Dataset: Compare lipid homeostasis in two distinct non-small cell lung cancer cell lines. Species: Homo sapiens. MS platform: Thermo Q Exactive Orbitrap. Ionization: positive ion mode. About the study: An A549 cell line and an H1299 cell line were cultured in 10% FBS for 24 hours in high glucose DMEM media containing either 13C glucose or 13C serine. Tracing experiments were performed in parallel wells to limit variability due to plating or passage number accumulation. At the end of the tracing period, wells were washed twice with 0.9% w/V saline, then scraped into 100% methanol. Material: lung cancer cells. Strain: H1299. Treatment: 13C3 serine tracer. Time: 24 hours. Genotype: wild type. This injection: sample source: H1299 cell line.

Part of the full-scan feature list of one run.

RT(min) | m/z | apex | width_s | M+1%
10.97 | 678.9025 | 3.0e6 | 6 | 80
10.97 | 1378.7810 | 2.3e6 | 5 | 75
10.98 | 675.6753 | 1.9e6 | 4 | 42
11.06 | 621.3099 | 2.7e6 | 5 | 32
11.06 | 744.5616 | 2.5e6 | 6 | 42
11.07 | 1153.7210 | 2.5e6 | 5 | 68
11.07 | 1175.7028 | 2.2e6 | 5 | 69
11.08 | 862.6250 | 3.2e6 | 6 | 55
11.08 | 580.5143 | 2.6e6 | 8 | 34
11.16 | 540.5035 | 3.7e6 | 6 | 36
11.25 | 725.5124 | 2.6e6 | 8 | 40
11.33 | 540.5031 | 5.6e6 | 5 | 37
11.33 | 734.4987 | 1.9e6 | 5 | 39
11.37 | 776.5800 | 2.1e6 | 6 | 46
11.49 | 549.4875 | 6.6e6 | 7 | 39
11.49 | 831.4993 | 2.3e6 | 7 | 45
11.49 | 843.5143 | 2.3e6 | 13 | 49
11.58 | 760.5562 | 1.8e6 | 6 | 45
11.63 | 737.5059 | 1.9e6 | 10 | 38
11.64 | 850.2504 | 2.7e6 | 6 | 81
11.66 | 575.5027 | 1.7e7 | 6 | 41
11.66 | 857.5141 | 5.3e6 | 6 | 47
11.66 | 835.5325 | 3.9e6 | 6 | 49
11.66 | 852.5589 | 2.3e6 | 6 | 50
11.76 | 881.5143 | 4.6e6 | 5 | 46
11.77 | 859.5326 | 4.2e6 | 5 | 53
11.77 | 876.5591 | 3.0e6 | 5 | 50
11.78 | 599.5027 | 1.2e7 | 5 | 44
11.79 | 893.6742 | 2.4e6 | 5 | 55
11.81 | 801.5516 | 2.1e6 | 6 | 51
11.85 | 697.5244 | 2.8e6 | 5 | 42
11.86 | 568.5340 | 1.0e7 | 5 | 37
11.86 | 634.4796 | 2.3e6 | 7 | 40
11.86 | 828.5635 | 1.9e6 | 5 | 39
11.87 | 675.5428 | 5.1e7 | 5 | 48
11.90 | 902.5747 | 1.1e7 | 6 | 48
11.90 | 614.3815 | 2.7e6 | 6 | 70
11.91 | 625.5184 | 3.4e7 | 6 | 44
11.91 | 885.5482 | 1.4e7 | 6 | 53
11.91 | 907.5299 | 7.4e6 | 6 | 54
11.96 | 753.5428 | 6.2e6 | 8 | -
11.97 | 672.5405 | 1.9e6 | 6 | 56
11.99 | 678.5061 | 5.2e7 | 6 | 41
11.99 | 754.5462 | 2.5e6 | 8 | 28
11.99 | 855.6526 | 9.3e6 | 5 | 50
11.99 | 780.5377 | 4.9e6 | 7 | 42
11.99 | 877.6344 | 4.6e6 | 5 | 46
11.99 | 700.4878 | 3.3e6 | 6 | 40
12.00 | 589.5183 | 2.3e6 | 6 | 42
12.01 | 757.5741 | 2.0e6 | 6 | 40
12.02 | 568.5341 | 1.4e7 | 6 | 39
12.03 | 601.5184 | 3.6e6 | 7 | 43
12.03 | 762.5298 | 2.6e6 | 5 | 32
12.05 | 551.5028 | 9.7e6 | 5 | 38
12.07 | 1087.6857 | 2.0e6 | 6 | 64
12.09 | 701.5586 | 5.2e7 | 6 | 44
12.09 | 723.5398 | 3.6e6 | 5 | 44
12.10 | 710.6144 | 5.9e7 | 6 | 44
12.10 | 732.5964 | 4.2e6 | 4 | 37
12.11 | 613.5180 | 2.0e6 | 5 | 40
12.12 | 1055.7151 | 1.9e6 | 5 | 57
12.13 | 1033.7332 | 4.3e6 | 5 | 59
12.14 | 1024.6769 | 1.5e7 | 5 | 61
12.14 | 1046.6586 | 4.7e6 | 5 | 61
12.15 | 1006.6661 | 1.9e6 | 6 | 52
12.19 | 698.5560 | 3.5e6 | 6 | 44
12.19 | 704.5215 | 9.6e7 | 7 | 43
12.19 | 837.5478 | 1.7e7 | 7 | 47
12.19 | 854.5742 | 9.6e6 | 7 | 47
12.19 | 806.5531 | 2.4e6 | 10 | 44
12.20 | 577.5183 | 8.4e7 | 7 | 41
12.20 | 859.5296 | 8.7e6 | 7 | 47
12.20 | 726.5031 | 3.4e6 | 8 | 39
12.21 | 677.5586 | 1.9e6 | 6 | 64
12.25 | 924.2691 | 2.4e6 | 6 | 83
12.26 | 657.2341 | 4.6e6 | 6 | 26
12.28 | 787.5185 | 2.4e6 | 8 | 38
12.29 | 689.5585 | 4.1e7 | 6 | 43
12.29 | 765.5371 | 2.9e7 | 9 | 40
12.29 | 763.5306 | 1.1e7 | 9 | 64
12.29 | 762.5272 | 7.9e6 | 9 | -
12.31 | 667.5611 | 3.1e6 | 6 | 40
12.31 | 771.5135 | 2.5e6 | 5 | 42
12.32 | 766.5576 | 4.0e6 | 5 | 40
12.32 | 749.5318 | 3.2e6 | 6 | 38
12.33 | 603.5340 | 4.8e7 | 7 | 44
12.33 | 863.5638 | 1.3e7 | 6 | 49
12.33 | 693.5994 | 1.2e7 | 5 | 41
12.33 | 675.5889 | 5.4e6 | 5 | 40
12.33 | 885.5455 | 5.0e6 | 6 | 47
12.34 | 880.5909 | 9.6e6 | 6 | 45
12.36 | 814.6029 | 1.9e6 | 5 | 47
12.37 | 730.5373 | 1.0e8 | 9 | 45
12.37 | 778.5370 | 8.3e6 | 7 | 48
12.37 | 752.5191 | 3.4e6 | 5 | 41
12.39 | 884.6060 | 4.1e6 | 5 | 63
12.40 | 651.5337 | 5.9e6 | 5 | 44
12.40 | 928.5902 | 2.3e6 | 5 | 52
12.40 | 911.5639 | 2.0e6 | 5 | 58
12.40 | 862.6242 | 4.5e7 | 5 | 58
12.40 | 692.5216 | 1.8e7 | 6 | 40
12.41 | 844.6134 | 6.3e6 | 5 | 58
12.41 | 520.5081 | 2.7e6 | 5 | 43
12.42 | 688.4902 | 2.1e6 | 7 | 49
12.43 | 887.5636 | 5.2e7 | 6 | 53
12.43 | 904.5902 | 3.8e7 | 6 | 55
12.43 | 531.4071 | 1.1e7 | 5 | 31
12.43 | 805.5740 | 4.8e6 | 8 | 44
12.44 | 627.5340 | 1.4e8 | 6 | 44
12.44 | 910.5487 | 4.1e6 | 8 | -
12.45 | 754.5373 | 1.6e7 | 6 | 48
12.46 | 909.5454 | 7.5e6 | 8 | -
12.47 | 620.5656 | 1.2e7 | 5 | 39
12.47 | 809.6051 | 3.6e6 | 5 | 45
12.47 | 792.5778 | 2.6e6 | 5 | 44
12.49 | 791.5528 | 1.5e7 | 15 | -
12.49 | 664.5268 | 6.2e6 | 6 | 40
12.49 | 789.5463 | 5.6e6 | 15 | -
12.49 | 837.5473 | 3.0e6 | 8 | 62
12.50 | 836.5432 | 1.9e6 | 8 | -
12.51 | 839.5529 | 8.2e6 | 8 | 41
12.51 | 788.5427 | 4.4e6 | 16 | -
12.53 | 790.5495 | 3.2e6 | 15 | -
12.53 | 856.5948 | 2.4e6 | 5 | 57
12.53 | 815.5527 | 8.8e6 | 9 | 44
12.53 | 591.5341 | 4.9e6 | 7 | 39
12.54 | 731.6908 | 5.0e6 | 14 | 52
12.55 | 804.5532 | 2.3e7 | 7 | 48
12.55 | 792.5560 | 6.7e6 | 15 | 29
12.56 | 653.5496 | 6.9e6 | 5 | 43
12.56 | 516.4253 | 6.7e6 | 5 | 32
12.56 | 813.5479 | 2.9e6 | 9 | 58
12.56 | 913.5796 | 2.5e6 | 6 | 51
12.56 | 812.5434 | 2.3e6 | 9 | -
12.56 | 564.4285 | 2.1e6 | 4 | 35
12.57 | 930.6066 | 1.9e6 | 6 | 51
12.58 | 718.5375 | 2.9e7 | 6 | 42
12.60 | 808.5689 | 1.7e7 | 7 | 47
12.61 | 780.5530 | 3.7e7 | 6 | 46
12.61 | 762.5058 | 2.3e6 | 5 | 53
12.61 | 745.5501 | 2.0e6 | 5 | 48
12.62 | 723.5684 | 5.1e7 | 5 | 42
12.62 | 781.5734 | 7.8e6 | 8 | 48
12.62 | 779.5533 | 4.2e6 | 8 | -
12.62 | 776.5423 | 1.8e6 | 8 | -
12.63 | 756.5528 | 3.8e7 | 6 | 47
12.65 | 596.5652 | 1.8e7 | 5 | 42
12.65 | 636.4955 | 2.0e6 | 6 | 35
12.66 | 681.5219 | 9.8e6 | 5 | 33
12.66 | 785.6053 | 2.7e6 | 6 | 43
12.66 | 768.5785 | 2.0e6 | 6 | 53
12.67 | 629.5496 | 1.4e7 | 6 | 50
12.67 | 841.5685 | 3.3e6 | 17 | 42
12.67 | 906.6071 | 2.8e6 | 8 | 54
12.67 | 738.5056 | 6.6e6 | 6 | 52
12.67 | 1406.1418 | 3.2e6 | 4 | 106
12.68 | 703.5747 | 4.8e8 | 6 | 49
12.68 | 725.5556 | 1.4e7 | 7 | 49
12.69 | 889.5794 | 3.7e6 | 7 | 58
12.71 | 579.5340 | 1.5e7 | 5 | 40
12.71 | 839.5632 | 2.6e6 | 6 | 65
12.71 | 831.5899 | 2.2e6 | 8 | 44
12.73 | 646.5810 | 3.6e6 | 5 | 53
12.74 | 700.5726 | 4.9e7 | 6 | 54
12.74 | 682.5611 | 2.2e7 | 5 | 56
12.74 | 854.5686 | 8.7e6 | 6 | 58
12.74 | 722.5525 | 4.0e6 | 5 | -
12.74 | 520.5082 | 3.8e6 | 5 | 43
12.74 | 538.5188 | 2.3e6 | 5 | 43
12.74 | 522.5148 | 1.9e6 | 5 | 26
12.75 | 744.5529 | 2.0e7 | 11 | 43
12.77 | 808.5692 | 1.6e7 | 7 | 44
12.78 | 780.5531 | 4.7e7 | 7 | 49
12.78 | 728.5191 | 1.4e7 | 6 | 41
12.78 | 1412.0688 | 6.3e6 | 4 | 92
12.78 | 814.5588 | 3.5e6 | 9 | -
12.79 | 706.5377 | 4.0e8 | 6 | 43
12.79 | 817.5686 | 9.6e6 | 9 | -
12.79 | 815.5620 | 3.9e6 | 7 | 55
12.79 | 802.5352 | 1.9e6 | 5 | 39
12.80 | 681.5770 | 4.4e6 | 8 | 38
12.81 | 830.5688 | 1.1e7 | 8 | 46
12.82 | 536.1649 | 5.9e6 | 5 | 36
12.82 | 740.5124 | 1.9e6 | 6 | 42
12.83 | 865.5795 | 1.5e7 | 6 | 48
12.83 | 882.6062 | 8.1e6 | 6 | 50
12.83 | 887.5615 | 5.7e6 | 6 | -
12.83 | 768.5532 | 4.7e6 | 6 | 44
12.83 | 657.2342 | 3.3e6 | 7 | 34
12.85 | 605.5498 | 7.8e7 | 6 | 42
12.85 | 692.5223 | 2.9e6 | 12 | -
12.86 | 888.5649 | 2.7e6 | 6 | -
12.87 | 851.7887 | 3.7e6 | 9 | 47
12.87 | 867.8418 | 1.9e6 | 9 | -
12.87 | 525.5365 | 6.5e7 | 5 | 37
12.87 | 738.6459 | 4.8e7 | 5 | 47
12.87 | 543.5470 | 3.8e7 | 5 | 38
12.87 | 863.8286 | 2.0e6 | 9 | 79
12.88 | 729.5905 | 1.2e7 | 5 | 40
12.88 | 834.5845 | 6.2e6 | 5 | 45
12.88 | 524.5304 | 4.9e6 | 5 | -
12.88 | 565.5289 | 4.5e6 | 4 | 40
12.88 | 880.5845 | 3.9e6 | 5 | -
12.88 | 542.5408 | 3.0e6 | 4 | -
12.89 | 518.4926 | 2.5e6 | 5 | 44
12.90 | 783.5722 | 1.7e7 | 6 | -
12.90 | 625.5506 | 5.9e6 | 5 | 40
12.90 | 818.5707 | 5.8e6 | 12 | 49
12.91 | 793.5685 | 7.9e7 | 9 | 45
12.91 | 806.5686 | 6.2e7 | 6 | 51
12.91 | 790.5587 | 4.4e7 | 9 | -
12.91 | 791.5620 | 3.7e7 | 9 | 46
12.91 | 655.5653 | 7.6e6 | 6 | 49
12.91 | 850.7851 | 5.6e6 | 9 | -
12.91 | 915.5952 | 3.1e6 | 5 | 53
12.91 | 932.6213 | 2.4e6 | 5 | 53
12.91 | 881.5878 | 2.3e6 | 5 | -
12.91 | 812.5405 | 1.8e6 | 11 | -
12.92 | 815.5490 | 3.8e6 | 9 | -
12.92 | 813.5438 | 2.0e6 | 11 | -
12.94 | 732.5537 | 1.0e9 | 7 | 45
12.94 | 754.5348 | 2.8e7 | 8 | 43
12.94 | 795.5742 | 1.0e7 | 10 | 19
12.95 | 1464.1002 | 2.7e7 | 5 | 89
12.97 | 764.5217 | 6.7e6 | 7 | 54
12.98 | 856.5844 | 6.1e6 | 9 | 59
12.99 | 705.5905 | 1.8e7 | 6 | 63
13.00 | 690.5063 | 1.3e7 | 6 | 51
13.01 | 631.5654 | 7.3e6 | 10 | 44
13.01 | 891.5953 | 1.9e6 | 10 | 43
13.01 | 770.5685 | 7.0e6 | 9 | 46
13.01 | 843.5844 | 5.8e6 | 9 | 46
13.01 | 840.5746 | 3.1e6 | 8 | 86
13.05 | 733.9571 | 3.1e6 | 5 | 92
13.06 | 651.5665 | 1.4e7 | 6 | 43
13.06 | 717.5902 | 7.6e6 | 5 | 44
13.06 | 1491.1192 | 3.8e6 | 5 | -
13.06 | 681.5804 | 2.0e6 | 6 | 65
13.08 | 1490.1158 | 4.4e6 | 5 | -
13.09 | 780.5510 | 2.1e7 | 12 | 45
13.09 | 819.5847 | 2.9e6 | 15 | -
13.09 | 890.6553 | 2.2e6 | 5 | 60
13.10 | 758.5693 | 6.1e8 | 11 | 47
13.10 | 1516.1311 | 1.0e7 | 6 | 95
13.10 | 1564.1313 | 3.5e6 | 8 | 104
13.10 | 809.5773 | 2.6e6 | 4 | -
13.11 | 806.5687 | 1.2e8 | 6 | 50
13.11 | 828.5505 | 4.0e6 | 6 | 58
13.11 | 972.7339 | 2.0e6 | 6 | 81
13.14 | 716.5222 | 3.8e7 | 6 | 47
13.14 | 764.5213 | 1.2e7 | 5 | 54
13.14 | 764.5573 | 4.3e6 | 6 | 45
13.15 | 720.5532 | 3.4e7 | 6 | 44
13.16 | 785.5775 | 6.9e6 | 5 | 15
13.16 | 1540.1313 | 6.3e6 | 6 | 91
13.17 | 782.5689 | 3.0e8 | 6 | 48
13.17 | 690.5428 | 1.6e7 | 6 | 42
13.17 | 722.5115 | 1.5e7 | 6 | 45
13.17 | 804.5508 | 9.1e6 | 7 | -
13.21 | 740.5225 | 3.7e7 | 5 | 60
13.21 | 805.5542 | 4.6e6 | 7 | -
13.21 | 869.6001 | 2.1e6 | 10 | 50
13.22 | 1590.1474 | 2.1e6 | 6 | 93
13.23 | 766.5737 | 9.1e6 | 5 | 48
13.24 | 832.5847 | 1.3e8 | 6 | 53
13.24 | 692.5586 | 3.2e7 | 5 | 41
13.24 | 854.5665 | 4.8e6 | 5 | 52
13.28 | 790.5380 | 2.7e7 | 6 | 56
13.30 | 808.5847 | 3.3e8 | 6 | 52
13.30 | 746.5697 | 2.0e8 | 6 | 46
13.30 | 751.6005 | 6.5e7 | 6 | 44
13.30 | 830.5666 | 8.8e6 | 7 | 53
13.30 | 1554.1477 | 2.1e6 | 5 | 117
13.30 | 1567.1505 | 1.8e6 | 6 | 129
13.31 | 1616.1627 | 2.4e6 | 5 | 90
13.31 | 1530.1477 | 2.2e6 | 4 | 92
13.32 | 750.5951 | 2.0e6 | 6 | -
13.32 | 625.5186 | 1.8e6 | 5 | 45
13.33 | 784.5847 | 2.8e8 | 12 | 49
13.33 | 766.5380 | 1.1e8 | 6 | 55
13.33 | 709.5536 | 1.8e7 | 6 | 49
13.33 | 1592.1625 | 3.4e6 | 5 | 85
13.34 | 716.5587 | 1.7e7 | 8 | 48
13.34 | 788.5195 | 4.0e6 | 7 | 51
13.34 | 859.6040 | 2.1e6 | 10 | -
13.34 | 544.4568 | 2.0e6 | 6 | 39
13.35 | 792.5896 | 3.5e6 | 7 | 51
13.35 | 742.5385 | 1.9e7 | 8 | 49
13.36 | 674.5116 | 3.7e6 | 6 | 50
13.38 | 633.5813 | 4.5e6 | 5 | 49
13.38 | 858.6008 | 3.4e6 | 16 | -
13.38 | 704.5223 | 2.9e6 | 10 | -
13.40 | 718.5743 | 4.8e7 | 7 | -
13.40 | 720.5807 | 5.3e6 | 6 | -
13.41 | 731.6061 | 2.5e7 | 5 | 51
13.41 | 740.5561 | 1.8e6 | 6 | 40
13.42 | 520.5085 | 2.2e7 | 5 | 48
13.42 | 538.5190 | 1.2e7 | 5 | 47
13.42 | 540.5257 | 5.8e6 | 5 | 29
13.42 | 728.6033 | 3.0e6 | 5 | 63
13.42 | 856.5820 | 2.0e6 | 6 | 58
13.42 | 834.6002 | 5.7e7 | 7 | 52
13.42 | 719.5777 | 2.1e7 | 7 | -
13.42 | 522.5151 | 1.0e7 | 5 | 32
13.43 | 772.5849 | 1.3e8 | 6 | 49
13.43 | 730.5382 | 6.8e6 | 7 | 51
13.43 | 794.5671 | 5.1e6 | 6 | 43
13.43 | 820.5842 | 3.1e6 | 6 | 52
13.44 | 790.5737 | 1.4e7 | 5 | 48
13.44 | 908.6161 | 2.7e6 | 5 | 50
13.45 | 792.5527 | 4.3e6 | 6 | 47
13.46 | 770.5093 | 3.7e6 | 6 | 51
13.47 | 748.5269 | 1.0e8 | 5 | 49
13.48 | 1518.1476 | 2.3e6 | 4 | 85
13.48 | 1194.8180 | 2.1e6 | 6 | 71
13.49 | 734.5693 | 4.4e8 | 6 | 45
13.49 | 665.5823 | 2.8e7 | 6 | 43
13.49 | 610.1836 | 1.5e7 | 5 | 46
13.49 | 756.5504 | 1.4e7 | 6 | 46
13.49 | 1468.1315 | 5.0e6 | 4 | 91
13.49 | 657.2346 | 2.1e6 | 6 | 34
13.49 | 692.5218 | 2.1e6 | 6 | 57
13.51 | 766.5737 | 4.4e7 | 5 | 48
13.51 | 766.6772 | 1.5e7 | 5 | 43
13.51 | 796.5845 | 1.0e7 | 6 | 44
13.51 | 757.7073 | 9.9e6 | 11 | 47
13.51 | 884.6159 | 9.1e6 | 5 | 63
13.52 | 744.5902 | 8.2e6 | 12 | 50
13.52 | 754.5377 | 4.8e6 | 5 | 60
13.53 | 704.5585 | 3.8e6 | 5 | 43
13.54 | 724.5276 | 1.6e8 | 5 | 49
13.54 | 792.5894 | 2.3e7 | 9 | 48
13.54 | 742.5739 | 7.8e6 | 5 | 46
13.54 | 746.5091 | 5.6e6 | 5 | 42
13.54 | 842.5688 | 1.9e6 | 5 | 57
13.55 | 810.5999 | 1.1e8 | 5 | 50
13.55 | 860.6160 | 5.0e6 | 6 | 62
13.55 | 816.5895 | 4.5e6 | 4 | 52
13.55 | 734.9654 | 3.9e6 | 5 | 79
13.55 | 821.6005 | 2.1e6 | 7 | -
13.56 | 553.5678 | 1.6e7 | 4 | 37
13.56 | 571.5783 | 1.2e7 | 4 | 38
13.56 | 770.5592 | 3.3e6 | 5 | 45
13.56 | 700.5273 | 2.4e6 | 9 | 54
13.56 | 774.5416 | 1.3e7 | 5 | 54
13.56 | 1494.1467 | 3.5e6 | 5 | 85
13.56 | 1484.1048 | 2.6e6 | 5 | 112
13.56 | 706.5732 | 2.5e6 | 6 | 54
13.56 | 823.6037 | 2.4e6 | 10 | -
13.58 | 768.5882 | 3.6e7 | 6 | 50
13.59 | 822.6004 | 4.3e6 | 12 | -
13.59 | 1570.1787 | 3.2e6 | 9 | 93
13.59 | 1486.1120 | 1.8e6 | 5 | -
13.60 | 783.5696 | 1.7e7 | 9 | -
13.60 | 1528.1681 | 2.6e6 | 6 | 92
13.60 | 798.5407 | 2.3e6 | 8 | 35
13.61 | 1523.1724 | 1.6e7 | 5 | -
13.61 | 1543.1486 | 2.2e6 | 6 | 74
13.63 | 760.5852 | 2.3e9 | 7 | 47
13.63 | 691.5974 | 2.4e6 | 8 | 58
13.63 | 1520.1628 | 8.9e7 | 5 | 94
13.63 | 782.5660 | 3.6e7 | 9 | -
13.63 | 1478.1158 | 3.6e6 | 5 | 92
13.63 | 1542.1449 | 2.0e6 | 6 | -
13.63 | 730.5734 | 1.9e6 | 7 | -
13.64 | 718.5379 | 5.4e7 | 6 | 61
13.64 | 798.5996 | 6.6e6 | 14 | -
13.64 | 818.6059 | 5.2e6 | 7 | 48
13.64 | 1524.1751 | 4.6e6 | 5 | 24
13.64 | 1510.1213 | 2.9e6 | 4 | 102
13.64 | 577.5189 | 2.7e6 | 6 | 49
13.67 | 750.5440 | 4.1e7 | 6 | 47
13.67 | 799.6030 | 3.0e6 | 14 | 32
13.70 | 794.6046 | 3.3e7 | 5 | 51
13.70 | 1546.1791 | 1.7e7 | 5 | 97
13.70 | 748.5855 | 1.2e7 | 6 | 42
13.70 | 847.6155 | 2.0e6 | 13 | -
13.72 | 732.5901 | 5.4e6 | 6 | 51
13.72 | 848.6178 | 2.1e6 | 9 | 46
13.73 | 770.6067 | 2.7e6 | 5 | -
13.73 | 752.5593 | 2.4e6 | 4 | 62
13.75 | 786.6009 | 1.2e9 | 7 | 50
13.75 | 803.6312 | 3.8e7 | 6 | 46
13.75 | 1572.1946 | 2.6e7 | 5 | 107
13.75 | 808.5821 | 2.5e7 | 7 | 50
13.75 | 603.5346 | 3.2e6 | 6 | 37
13.76 | 744.5539 | 1.2e8 | 6 | 53
13.76 | 1530.1471 | 4.0e6 | 5 | 101
13.76 | 766.5360 | 3.3e6 | 7 | 51
13.76 | 792.5528 | 2.0e7 | 5 | 57
13.77 | 834.6005 | 3.8e7 | 6 | 46
13.77 | 726.5438 | 4.4e6 | 7 | 49
13.77 | 762.5435 | 2.6e6 | 5 | 47
13.80 | 1556.1541 | 2.8e6 | 6 | 59
13.80 | 1554.1455 | 2.2e6 | 6 | -
13.83 | 768.5542 | 1.9e8 | 5 | 60
13.83 | 810.6005 | 1.7e8 | 6 | 51
13.83 | 627.5344 | 4.9e6 | 5 | 38
13.83 | 1596.1951 | 3.5e6 | 5 | 91
13.83 | 1555.1488 | 2.2e6 | 6 | -
